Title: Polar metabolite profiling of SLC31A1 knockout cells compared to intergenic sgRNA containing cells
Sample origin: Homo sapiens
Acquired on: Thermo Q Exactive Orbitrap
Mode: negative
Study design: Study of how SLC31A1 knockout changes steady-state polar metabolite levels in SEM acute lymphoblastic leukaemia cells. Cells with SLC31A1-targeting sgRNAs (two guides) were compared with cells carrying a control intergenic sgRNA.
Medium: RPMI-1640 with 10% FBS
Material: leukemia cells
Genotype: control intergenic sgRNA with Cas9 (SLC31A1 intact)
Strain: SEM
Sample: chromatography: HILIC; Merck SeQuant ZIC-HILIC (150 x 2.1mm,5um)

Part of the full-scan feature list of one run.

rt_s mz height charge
485 422.111 6.7e5 -
485 421.091 6.1e5 -
485 138.968 6.0e5 -
485 435.095 5.9e5 -
485 262.074 4.6e5 -
485 216.051 4.1e5 -
485 285.025 3.9e5 -
485 394.986 3.8e5 -
485 272.041 3.6e5 -
485 312.000 3.6e5 -
485 391.089 3.5e5 -
485 465.105 3.4e5 -
485 436.078 3.1e5 -
485 362.079 2.6e5 -
485 316.981 2.5e5 -
485 437.110 2.3e5 -
485 200.986 2.2e5 -
485 183.013 1.8e5 -
485 268.046 1.8e5 -
485 253.056 1.7e5 -
486 75.009 1.9e6 -
486 361.058 8.2e5 -
486 239.004 6.4e5 -
486 367.069 6.1e5 -
486 350.054 6.1e5 -
486 493.100 4.2e5 -
486 357.030 4.1e5 -
486 387.057 3.8e5 -
486 375.074 3.6e5 -
486 420.095 3.5e5 -
486 368.029 3.3e5 -
486 265.002 2.9e5 -
486 361.069 2.8e5 -
486 407.083 2.7e5 -
486 176.056 2.6e5 -
486 808.123 2.3e5 -
486 307.083 2.0e5 -
487 283.013 2.2e6 -
487 362.054 1.9e6 -
487 409.079 5.0e5 -
487 302.052 4.7e5 -
487 287.052 4.4e5 -
487 230.048 3.8e5 -
487 486.055 3.6e5 -
487 272.054 3.5e5 -
487 453.117 3.4e5 -
487 479.084 3.2e5 -
487 395.064 2.6e5 -
487 243.062 2.1e5 -
488 135.024 9.0e5 -
488 141.019 7.1e5 -
488 81.046 5.5e5 -
488 197.996 3.0e5 -
488 111.020 2.7e5 -
488 401.040 1.9e5 -
490 379.069 1.1e6 -
490 391.001 1.0e6 -
490 82.030 9.4e5 -
490 393.084 9.4e5 -
490 273.062 8.1e5 -
490 153.019 7.5e5 -
490 224.020 5.5e5 -
490 292.075 5.3e5 -
490 155.018 5.0e5 -
490 463.089 4.2e5 -
490 345.064 3.9e5 -
490 400.056 3.0e5 -
490 451.090 2.7e5 -
490 226.036 2.5e5 -
490 176.986 2.4e5 -
490 348.055 2.4e5 -
490 431.050 2.1e5 -
491 135.034 1.2e6 -
491 133.014 1.0e6 -
491 271.067 5.1e5 -
491 247.027 4.1e5 -
491 376.050 4.0e5 -
491 378.073 3.2e5 -
491 180.030 3.0e5 -
491 151.994 2.7e5 -
491 414.076 2.7e5 -
491 163.113 2.5e5 -
491 373.059 2.3e5 -
491 283.067 2.2e5 -
491 266.998 2.2e5 -
492 235.046 1.7e6 -
492 125.024 1.0e6 -
492 183.030 7.9e5 -
492 432.107 5.1e5 -
492 305.024 3.8e5 -
492 315.064 3.3e5 -
492 220.054 2.2e5 -
493 344.078 7.6e5 -
493 372.073 6.9e5 -
493 328.013 4.7e5 -
493 349.014 4.3e5 -
493 236.077 3.3e5 -
493 310.056 2.4e5 -
493 166.999 2.3e5 -
493 164.039 2.0e5 -
494 71.014 4.7e5 -
495 219.051 2.0e6 -
495 152.989 1.9e6 -
495 790.942 1.9e6 -
495 397.964 1.8e6 -
495 153.031 1.8e6 -
495 407.064 1.8e6 -
495 232.051 1.4e6 -
495 311.008 1.1e6 -
495 465.069 1.1e6 -
495 435.059 1.0e6 -
495 387.038 8.6e5 -
495 275.021 8.4e5 -
495 290.057 8.3e5 -
495 403.111 7.4e5 -
495 349.059 6.8e5 -
495 365.053 6.2e5 -
495 410.959 5.9e5 -
495 231.032 3.8e5 -
495 457.028 3.2e5 -
495 365.994 3.2e5 -
495 495.079 2.0e5 -
496 446.990 2.3e6 1
496 109.041 1.5e6 -
496 157.062 8.8e5 -
496 375.085 7.8e5 -
496 387.066 6.5e5 -
496 121.041 6.2e5 -
496 247.063 4.7e5 -
496 202.049 4.3e5 -
496 195.051 2.5e5 -
496 73.029 2.4e5 -
496 351.094 2.3e5 -
496 145.031 2.3e5 -
498 353.053 5.4e5 -
498 183.041 4.6e5 -
498 85.009 3.9e5 -
498 425.093 2.5e5 -
499 262.062 1.1e6 -
499 293.068 1.0e6 -
499 593.959 3.1e5 -
500 162.968 1.5e6 -
500 449.006 8.2e5 -
500 102.975 6.4e5 -
501 338.077 2.2e6 -
501 349.039 2.1e6 -
501 517.050 1.6e6 -
501 351.003 1.1e6 -
501 83.014 5.9e5 -
502 351.055 1.2e6 -
502 394.008 4.8e5 -
502 380.986 4.2e5 -
503 87.009 2.0e6 -
503 331.088 1.4e6 -
503 212.056 9.9e5 -
503 135.008 8.4e5 -
504 342.022 2.0e6 1
504 145.014 1.9e6 -
504 115.004 7.6e5 -
506 99.009 1.7e6 -
506 301.077 1.4e6 -
506 72.993 1.4e6 -
506 278.930 9.1e5 -
506 279.174 8.4e5 -
507 291.036 1.8e6 -
507 165.097 1.6e6 -
508 101.004 1.5e6 -
508 176.986 1.5e6 -
508 161.009 1.3e6 -
508 260.993 9.5e5 -
509 185.009 1.3e6 -
509 229.976 1.2e6 -
510 135.046 2.3e6 -
510 321.045 1.3e6 -
510 148.994 6.4e5 -
510 73.029 4.6e5 -
511 279.040 2.1e6 -
512 118.015 1.7e6 -
512 155.000 1.2e6 -
512 426.938 5.8e5 -
512 262.037 4.8e5 -
512 285.025 4.6e5 -
512 110.025 3.9e5 -
514 351.093 6.4e5 -
514 262.062 4.6e5 -
514 171.030 4.3e5 -
514 106.022 4.3e5 -
515 244.046 1.7e6 -
515 212.057 5.1e5 -
515 318.083 5.1e5 -
515 124.988 5.1e5 -
515 292.067 3.3e5 -
515 181.014 2.5e5 -
516 248.046 1.7e6 1
516 217.083 8.8e5 -
516 239.003 5.5e5 -
516 182.046 5.3e5 -
516 357.030 2.8e5 -
517 207.051 2.3e6 -
517 184.025 2.1e6 -
517 331.067 9.9e5 -
517 189.052 7.0e5 -
517 140.035 3.8e5 -
518 307.066 1.7e6 -
518 71.014 1.4e6 -
518 202.036 1.3e6 -
518 277.037 1.1e6 -
518 205.035 4.2e5 -
518 428.029 3.8e5 -
518 219.032 3.0e5 -
518 225.041 3.0e5 -
518 262.056 3.0e5 -
518 162.971 2.6e5 -
518 276.041 2.5e5 -
518 119.035 2.4e5 -
519 364.057 2.0e6 -
519 192.051 1.1e6 -
519 357.068 1.1e6 -
519 259.046 1.1e6 -
519 139.040 7.8e5 -
519 229.035 6.7e5 -
519 134.865 6.2e5 -
519 273.042 6.2e5 -
519 333.083 5.9e5 -
519 362.993 4.7e5 -
519 293.068 3.6e5 -
519 587.110 2.6e5 -
519 175.025 2.1e5 -
519 375.057 2.1e5 -
520 385.062 8.4e5 -
520 214.036 8.1e5 -
520 291.072 7.5e5 -
520 161.026 7.2e5 -
520 83.014 6.3e5 -
520 185.004 5.2e5 -
520 152.996 4.6e5 -
520 210.041 4.2e5 -
520 291.053 4.0e5 -
520 281.029 3.8e5 -
520 345.046 3.7e5 -
520 218.067 3.7e5 -
520 252.072 3.6e5 -
520 319.048 3.4e5 -
520 483.062 3.3e5 -
520 446.990 3.1e5 -
520 269.030 3.1e5 -
520 392.051 3.0e5 -
520 292.039 3.0e5 -
520 251.003 2.9e5 -
520 310.086 2.8e5 -
520 425.003 2.7e5 -
520 411.077 2.2e5 -
520 273.061 2.2e5 -
520 290.088 1.7e5 -
522 217.035 1.6e6 -
522 183.007 1.2e6 -
522 219.051 1.2e6 -
522 393.048 1.1e6 -
522 379.069 1.0e6 -
522 136.891 8.1e5 -
522 435.059 8.1e5 -
522 485.078 7.2e5 -
522 304.036 6.9e5 -
522 427.073 5.0e5 -
522 232.046 4.9e5 -
522 290.052 4.3e5 -
522 270.062 3.1e5 -
522 406.992 3.0e5 -
522 303.072 2.8e5 -
522 315.072 2.6e5 -
522 84.009 2.5e5 -
522 143.035 2.4e5 -
522 434.062 2.3e5 -
522 228.051 2.1e5 -
522 258.062 2.1e5 -
522 251.041 2.0e5 -
522 294.994 2.0e5 -
522 253.036 2.0e5 -
523 162.839 2.0e6 -
523 236.077 7.6e5 -
523 407.064 6.1e5 -
523 790.941 5.7e5 -
523 249.061 5.5e5 -
523 399.078 5.1e5 -
523 405.029 4.1e5 -
523 378.073 3.0e5 -
523 226.036 2.8e5 -
523 412.073 2.6e5 -
523 365.994 1.7e5 -
524 199.805 2.4e6 -
524 160.842 2.0e6 -
524 245.030 1.6e6 -
524 132.868 1.1e6 -
524 493.064 9.9e5 1
524 422.004 7.9e5 -
524 276.987 5.3e5 -
524 397.008 4.2e5 -
524 563.047 3.6e5 -
524 271.046 3.0e5 -
524 333.046 3.0e5 -
524 241.035 2.9e5 -
524 111.045 2.4e5 -
524 387.057 2.3e5 -
525 199.025 2.3e6 1
525 138.020 2.2e6 1
525 213.982 1.4e6 -
525 170.046 1.1e6 -
525 420.059 5.3e5 -
525 136.863 3.7e5 -
525 322.078 3.6e5 -
525 122.025 3.6e5 -
525 274.057 2.8e5 -
525 204.052 2.4e5 -
525 173.009 2.3e5 -
525 139.003 1.9e5 -
526 134.895 1.8e6 -
526 220.046 1.4e6 -
526 160.025 9.2e5 -
526 197.009 4.9e5 -
526 157.014 4.5e5 -
526 431.064 2.8e5 -
526 159.030 2.4e5 -
527 257.981 1.0e6 -
527 155.035 9.0e5 -
527 390.104 3.0e5 -
527 285.073 2.0e5 -
527 423.058 1.8e5 -
529 423.078 5.1e5 -
529 165.019 4.7e5 -
529 124.040 4.2e5 -
529 391.000 2.5e5 -
529 221.030 1.9e5 -
529 363.074 1.8e5 -
530 125.024 7.3e5 -
530 188.057 6.1e5 -
530 396.971 5.4e5 -
530 312.053 4.9e5 -
530 197.977 3.9e5 -
530 248.973 3.0e5 -
530 392.064 1.9e5 -
531 437.074 1.8e6 1
531 351.074 1.1e6 -
531 118.051 9.4e5 -
531 213.040 6.3e5 -
531 418.068 6.3e5 -
531 375.074 5.8e5 -
531 364.069 5.6e5 -
531 363.093 5.1e5 -
531 429.089 4.9e5 -
531 436.078 4.8e5 -
531 395.064 2.2e5 -
531 163.061 2.1e5 -
531 284.041 1.8e5 -
532 419.064 2.1e6 1
532 163.073 1.4e6 -
532 295.885 8.9e5 -
532 280.029 6.2e5 -
532 409.079 5.3e5 -
532 308.099 4.2e5 -
532 197.996 3.9e5 -
532 323.043 3.5e5 -
532 242.080 3.0e5 -
532 101.004 2.6e5 -
532 304.048 2.5e5 -
532 125.007 2.4e5 -
532 313.057 2.2e5 -
532 382.088 2.2e5 -
532 493.100 2.0e5 -
532 98.025 1.9e5 -
533 87.009 1.5e6 -
533 397.964 7.5e5 -
533 154.062 7.1e5 -
533 297.883 7.1e5 -
533 131.035 6.4e5 -
533 183.030 6.1e5 -
533 123.061 5.4e5 -
533 391.088 4.9e5 -
533 195.030 3.1e5 -
533 221.067 2.7e5 -
533 405.085 2.6e5 -
533 453.105 2.3e5 -
533 396.083 2.2e5 -
534 336.062 2.3e6 -
534 231.062 2.1e6 1
534 171.006 2.0e6 -
534 223.046 1.6e6 -
534 161.009 1.3e6 -
534 256.095 7.9e5 -
534 197.022 5.4e5 -
534 252.034 4.0e5 -
534 394.080 3.4e5 -
534 439.148 2.9e5 -
535 318.096 8.4e5 -
535 353.053 6.5e5 -
535 80.965 3.9e5 -
535 421.079 3.0e5 -
535 145.051 2.9e5 -
535 243.051 2.8e5 -
537 99.009 1.0e6 -
537 108.004 3.2e5 -
